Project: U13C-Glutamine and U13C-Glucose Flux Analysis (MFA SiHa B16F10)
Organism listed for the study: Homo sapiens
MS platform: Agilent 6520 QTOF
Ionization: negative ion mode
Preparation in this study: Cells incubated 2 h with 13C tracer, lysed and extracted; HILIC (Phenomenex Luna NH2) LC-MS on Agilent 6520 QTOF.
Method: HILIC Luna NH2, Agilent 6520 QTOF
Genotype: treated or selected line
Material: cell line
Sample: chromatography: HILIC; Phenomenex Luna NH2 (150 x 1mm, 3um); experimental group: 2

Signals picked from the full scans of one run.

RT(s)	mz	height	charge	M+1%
670	255.018	1.0e3	-	-
671	298.102	1.2e3	-	-
671	216.923	9.9e2	-	-
672	325.025	1.5e3	-	-
673	314.924	1.9e3	-	-
673	235.180	1.1e3	-	-
674	635.210	1.0e3	1	52
675	134.973	1.6e3	-	-
676	275.103	1.5e3	-	-
676	406.154	1.0e3	-	-
677	285.099	2.7e3	-	-
678	289.064	2.2e3	-	-
678	352.860	1.3e3	-	-
678	255.960	1.0e3	-	-
679	336.906	2.7e3	-	-
679	314.873	1.2e3	-	-
679	443.135	1.1e3	-	-
680	222.928	1.2e3	-	-
683	396.873	1.2e3	-	-
684	414.879	1.2e3	-	-
684	234.921	1.0e3	-	-
685	122.967	1.7e3	-	-
686	275.106	1.4e3	-	-
686	400.866	1.2e3	-	-
686	238.959	1.0e3	-	-
688	334.895	1.3e3	-	-
688	400.870	1.1e3	-	-
688	298.921	1.0e3	-	-
689	339.045	1.2e3	-	-
690	358.889	3.0e3	-	-
690	257.046	2.5e3	-	-
690	436.865	1.7e3	-	-
690	222.931	1.1e3	-	-
691	496.851	1.1e3	-	-
692	362.969	1.6e3	-	-
692	164.974	1.3e3	-	-
692	376.902	1.0e3	-	-
694	440.924	2.3e3	-	-
694	406.159	1.3e3	-	-
694	310.922	1.1e3	-	-
696	251.064	1.2e3	-	-
696	434.859	1.0e3	-	-
697	227.202	1.3e3	-	-
697	155.062	1.0e3	-	-
698	127.001	2.4e3	-	-
698	234.925	1.1e3	-	-
699	275.105	1.2e3	-	-
700	518.852	1.2e3	-	-
700	180.955	1.1e3	-	-
701	380.930	1.3e3	-	-
701	464.901	1.2e3	-	-
702	151.028	1.3e3	-	-
702	249.035	1.3e3	-	-
703	436.869	1.9e3	-	-
703	157.123	1.5e3	-	-
703	225.096	1.3e3	-	-
703	500.906	1.1e3	-	-
704	235.182	1.2e3	-	-
705	358.890	3.1e3	-	-
705	251.062	1.7e3	-	-
705	334.134	1.2e3	-	-
706	234.922	1.1e3	-	-
707	247.036	3.2e3	-	-
707	422.992	1.7e3	-	-
707	331.267	1.5e3	-	-
707	380.924	1.4e3	-	-
707	329.987	1.1e3	-	-
707	286.912	1.0e3	-	-
708	280.969	3.2e3	-	-
708	418.914	2.2e3	-	-
708	251.065	2.0e3	-	-
708	143.021	1.7e3	-	-
708	504.995	1.2e3	-	-
709	336.957	2.4e3	-	-
709	249.033	1.2e3	-	-
710	258.985	3.2e3	-	-
710	441.132	2.7e3	1	46
710	249.038	1.4e3	-	-
710	170.056	1.3e3	-	-
710	544.911	1.1e3	-	-
711	248.052	3.0e3	-	-
711	522.927	2.0e3	-	-
711	444.970	1.3e3	-	-
711	302.951	1.2e3	-	-
712	427.017	3.1e3	-	-
712	469.028	2.5e3	-	-
712	441.945	1.0e3	-	-
713	340.990	2.8e3	-	-
713	178.982	1.3e3	-	-
713	339.045	1.3e3	-	-
713	99.007	1.3e3	-	-
713	578.826	1.0e3	-	-
713	551.033	9.8e2	-	-
714	574.993	1.3e3	-	-
714	443.132	1.2e3	-	-
715	314.930	1.7e3	-	-
715	518.859	1.2e3	-	-
715	414.882	1.2e3	-	-
715	509.020	1.2e3	-	-
716	492.989	2.9e3	-	-
